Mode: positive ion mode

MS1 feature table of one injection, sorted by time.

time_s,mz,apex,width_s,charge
1394,170.033,5.8e5,44,-
1394,214.090,4.3e5,60,-
1394,203.085,2.6e5,31,-
1394,113.060,2.2e5,104,-
1397,177.034,5.3e5,25,-
1397,218.044,5.0e5,38,-
1397,174.034,4.3e5,47,-
1397,100.510,3.3e5,31,-
1397,203.081,3.0e5,35,-
1397,202.016,2.9e5,50,-
1397,177.992,2.8e5,25,-
1397,225.091,2.6e5,31,-
1400,221.043,6.1e5,63,-
1400,255.970,3.7e5,88,-
1400,143.959,3.2e5,91,-
1400,199.013,2.8e5,44,-
1400,160.989,2.1e5,75,-
1400,155.003,2.1e5,50,-
1400,111.522,1.4e5,38,-
1403,219.019,8.0e5,22,-
1403,175.977,2.1e5,44,-
1403,169.045,2.0e5,69,-
1403,107.541,1.7e5,25,-
1406,186.981,5.6e5,41,-
1406,112.018,2.9e5,66,-
1406,203.971,2.6e5,28,-
1406,182.962,1.6e5,28,-
1406,128.951,1.6e5,57,-
1409,182.984,5.7e5,22,-
1409,149.519,4.9e5,63,-
1409,158.525,4.7e5,107,-
1409,292.084,3.2e5,60,-
1409,139.988,3.0e5,141,-
1409,275.164,2.9e5,75,-
1409,172.018,2.8e5,100,-
1409,157.083,2.7e5,47,-
1413,179.559,1.4e5,60,-
1416,158.974,4.4e5,25,-
1416,100.510,3.6e5,60,-
1416,113.060,1.5e5,25,-
